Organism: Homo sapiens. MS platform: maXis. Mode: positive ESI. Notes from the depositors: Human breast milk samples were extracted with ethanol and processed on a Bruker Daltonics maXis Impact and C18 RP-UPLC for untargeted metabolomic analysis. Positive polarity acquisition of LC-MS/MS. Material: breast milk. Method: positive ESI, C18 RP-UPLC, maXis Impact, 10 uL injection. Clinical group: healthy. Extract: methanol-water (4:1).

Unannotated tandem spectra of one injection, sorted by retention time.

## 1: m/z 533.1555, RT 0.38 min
182.034	18
191.038	43
200.045	22
261.025	8
263.059	31
272.065	53
279.039	11
281.071	30
321.048	13
332.083	6
344.086	10
353.091	47
362.097	100
363.100	8

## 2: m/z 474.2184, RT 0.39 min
86.097	22
132.073	5
132.101	100
133.104	10
134.045	5
145.050	11

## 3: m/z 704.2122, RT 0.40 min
145.049	6
163.060	17
325.113	7
353.092	5
362.097	34
365.106	100
366.110	6

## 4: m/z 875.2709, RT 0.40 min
353.092	4
362.096	100
363.099	9
533.155	12
533.653	5

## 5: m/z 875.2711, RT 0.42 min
362.097	100
363.100	7
533.155	14
533.656	6

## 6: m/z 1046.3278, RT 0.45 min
325.114	7
362.098	100
363.099	7
365.107	16
533.155	44
533.655	18
534.153	6

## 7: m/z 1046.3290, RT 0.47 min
163.063	5
325.111	6
343.127	6
362.097	100
363.101	7
365.107	15
533.155	45
533.656	21
534.156	8

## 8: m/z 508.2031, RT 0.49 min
120.080	100
121.083	8
149.061	6
163.060	4
166.086	63
167.091	8
365.105	10

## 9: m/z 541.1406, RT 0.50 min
145.049	14
163.060	15
216.980	13
234.991	21
277.000	100
289.001	15
295.014	22
319.009	21
337.022	34
361.080	18
365.109	12
370.077	12
379.029	60
397.039	46

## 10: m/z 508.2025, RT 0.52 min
120.081	100
121.085	7
163.058	4
166.086	56
365.106	15

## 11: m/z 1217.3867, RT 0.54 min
325.113	5
343.124	8
360.150	6
362.096	100
363.102	10
365.104	10
533.155	86
533.656	39
534.162	10
534.660	9
704.208	8
704.720	8

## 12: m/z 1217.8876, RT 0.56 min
163.060	4
325.115	11
343.122	5
360.151	8
362.097	100
363.098	7
365.106	11
381.084	5
533.155	63
533.659	40
534.158	14
704.208	9
704.710	5
705.215	5

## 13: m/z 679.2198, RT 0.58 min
337.106	13
365.106	100
366.107	13

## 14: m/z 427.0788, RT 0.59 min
143.002	11
158.995	7
170.998	11
189.007	14
191.040	6
201.007	18
203.023	7
207.019	9
231.013	8
237.028	20
261.029	63
262.032	6
279.043	100
321.051	11

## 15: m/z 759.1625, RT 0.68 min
261.028	21
279.036	58
321.050	84
365.102	15
393.070	19
417.046	35
435.059	55
436.056	23
437.057	23
441.091	11
483.108	100
484.102	17
603.146	55
604.144	12

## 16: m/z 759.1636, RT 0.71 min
261.030	24
279.037	50
321.050	35
333.052	12
365.111	12
393.069	15
417.049	36
435.058	42
437.060	15
483.103	100
484.097	19
513.123	10
603.139	45
604.143	12

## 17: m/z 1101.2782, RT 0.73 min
365.102	49
366.111	11
417.045	29
435.054	15
435.084	13
436.061	11
483.103	40
603.151	100
604.148	33
663.162	15
723.190	21
724.193	12
759.162	60
761.161	12

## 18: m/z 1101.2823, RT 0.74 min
321.043	17
365.099	26
417.043	14
435.058	33
437.057	10
483.105	36
533.143	11
603.143	100
604.143	22
723.182	17
759.158	67
760.186	16
761.160	25
815.078	11

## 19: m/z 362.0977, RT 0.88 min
98.973	41
111.981	27
145.049	34
180.866	32
182.034	100
191.038	85
195.017	27
200.042	44
201.007	54
213.008	28
216.998	28
261.027	63
272.067	26
279.043	34

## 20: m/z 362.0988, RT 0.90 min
91.061	48
118.980	39
127.042	37
130.009	41
145.051	100
163.071	67
177.004	56
178.010	38
182.034	49
203.905	37
217.077	41
281.069	40
305.082	44
347.107	42

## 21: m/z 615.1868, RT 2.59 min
301.075	29
302.071	6
337.105	100
338.106	11
339.112	5

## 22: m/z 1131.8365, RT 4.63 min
169.133	49
183.149	100
185.164	64
211.144	64
213.160	47
230.114	41
280.165	37
310.212	94
354.177	49
426.236	63
453.247	47
552.317	53
572.332	45
862.478	52

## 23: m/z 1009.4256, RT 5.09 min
159.090	19
183.150	54
200.142	24
211.143	27
226.119	100
226.154	21
309.154	19
341.185	33
342.180	31
436.252	39
511.284	24
535.310	26
697.366	20
905.503	23

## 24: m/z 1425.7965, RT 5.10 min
183.148	27
211.144	24
226.119	100
323.172	19
436.255	59
437.259	21
440.247	15
470.242	20
511.284	22
624.367	22
640.889	18
894.480	15
1016.075	18
1059.625	16

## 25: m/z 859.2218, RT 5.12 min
110.072	31
183.148	42
197.128	20
198.128	21
211.144	30
226.120	100
226.155	20
323.172	42
339.202	21
354.176	30
436.258	21
444.243	24
583.840	20
640.372	29

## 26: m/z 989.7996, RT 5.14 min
183.149	57
198.126	27
211.144	53
226.119	100
226.153	22
323.171	29
354.181	28
436.255	27
453.242	23
511.288	25
598.300	24
624.372	27
640.380	50
640.883	25

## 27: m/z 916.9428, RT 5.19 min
115.088	29
183.149	92
211.145	54
226.118	100
309.158	22
323.172	31
354.175	55
440.251	29
507.222	27
511.289	22
624.379	24
640.368	30
697.369	25
753.453	25

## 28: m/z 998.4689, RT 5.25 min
183.150	44
198.125	23
211.143	36
226.118	100
268.127	39
280.161	19
286.137	32
298.174	17
339.199	18
399.229	27
436.251	21
470.243	20
507.222	19
511.286	18

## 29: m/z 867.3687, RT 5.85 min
453.168	100
454.169	26
455.167	10

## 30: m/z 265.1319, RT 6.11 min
141.019	4
148.940	4
160.925	4
162.919	4
165.007	6
167.003	4
195.126	4
211.103	18
229.113	37
230.115	5
247.122	73
248.122	6
261.108	4
265.132	100

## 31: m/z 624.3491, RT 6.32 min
337.272	4
477.991	6
540.004	13
558.019	4
622.029	100

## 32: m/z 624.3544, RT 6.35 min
477.989	5
540.007	15
558.018	4
622.027	100

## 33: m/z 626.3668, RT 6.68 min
136.078	8
154.089	13
339.292	23
340.295	8
353.956	6
393.969	6
416.950	7
478.991	8
540.008	10
541.010	12
572.334	9
622.025	7
623.031	100
624.032	23

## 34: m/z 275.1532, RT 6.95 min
146.996	3
149.026	5
150.105	2
198.112	2
203.060	3
239.131	26
240.132	6
256.213	2
257.144	29
257.210	2
258.150	3
259.173	3
268.070	2
275.153	100

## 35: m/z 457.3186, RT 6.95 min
239.132	11
257.144	31
275.153	100
276.158	12
277.186	7
293.165	47
311.171	4

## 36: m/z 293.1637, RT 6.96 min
239.132	6
240.133	6
257.143	31
275.152	100
276.158	13
277.156	6
293.163	58

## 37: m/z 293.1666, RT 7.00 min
95.085	5
172.950	5
207.072	5
212.965	5
213.076	5
234.104	5
239.134	32
241.114	6
257.139	49
258.146	5
275.154	100
276.159	32
287.163	4
293.164	65

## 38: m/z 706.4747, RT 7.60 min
117.014	6
121.064	8
125.003	7
184.074	100
185.081	9
247.212	12
288.922	7
291.226	10
297.038	8
340.293	10
446.697	6
457.268	6
460.962	6
706.482	20

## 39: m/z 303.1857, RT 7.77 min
119.973	5
131.088	6
153.042	8
155.970	5
177.076	6
192.074	6
200.072	7
245.096	5
267.162	25
268.168	21
280.840	6
285.174	34
286.177	10
303.185	100

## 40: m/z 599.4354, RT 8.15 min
93.074	5
95.016	5
193.031	4
319.194	32
337.150	4
337.207	100
337.281	4
338.206	17
339.208	5
344.249	5
355.175	5
355.219	20
419.821	4
492.753	4

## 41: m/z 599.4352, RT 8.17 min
110.978	5
111.067	5
236.997	4
303.211	7
319.097	4
319.196	25
320.211	9
337.204	100
338.206	18
355.215	23
361.234	5
506.367	12
532.576	5
562.277	5

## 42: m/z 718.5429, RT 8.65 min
85.099	5
184.074	68
219.004	5
221.224	6
265.251	10
282.283	5
427.318	5
437.288	5
577.520	100
578.525	45
578.891	5
579.534	6
715.590	11
716.607	10

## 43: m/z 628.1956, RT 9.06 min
223.064	56
225.044	31
267.004	13
285.011	26
299.063	52
300.066	18
303.023	28
355.071	100
356.072	42
357.073	20
359.032	30
371.103	23
372.113	12
373.084	19

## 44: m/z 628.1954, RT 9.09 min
167.058	25
223.067	83
224.066	18
225.042	21
268.976	20
285.013	64
286.007	20
299.067	60
303.023	23
355.070	100
356.070	53
357.069	26
359.026	19
373.084	19

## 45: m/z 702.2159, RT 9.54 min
167.056	19
184.074	69
223.065	36
225.044	23
281.055	18
285.010	43
299.062	51
300.066	17
355.073	100
356.071	30
357.070	19
359.028	62
360.030	19
429.089	19

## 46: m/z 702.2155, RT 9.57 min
184.074	89
223.064	44
224.063	13
225.046	29
281.054	13
285.013	34
299.064	67
300.065	22
341.023	14
355.071	100
356.074	31
359.029	46
371.102	29
373.086	15

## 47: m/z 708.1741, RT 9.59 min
109.108	17
184.074	100
185.079	19
225.057	19
299.065	19
300.064	17
301.054	24
302.062	20
356.079	16
357.073	26
359.033	33
361.022	19
361.054	19
708.178	78

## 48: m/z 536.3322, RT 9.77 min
251.045	8
253.044	87
271.048	13
282.281	58
283.281	9
307.121	12
309.106	95
310.104	11
327.111	7
363.164	12
364.174	9
365.168	100
365.250	7
421.228	10

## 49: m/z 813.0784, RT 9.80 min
117.092	15
175.135	12
184.074	100
233.174	17
331.206	13
389.249	33
445.271	13
447.294	45
505.340	32
563.377	39
564.379	13
621.411	28
622.420	18
737.493	29

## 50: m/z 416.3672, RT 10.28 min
150.068	13
151.076	100
152.079	9
164.083	5
177.092	7
191.108	22
416.366	23
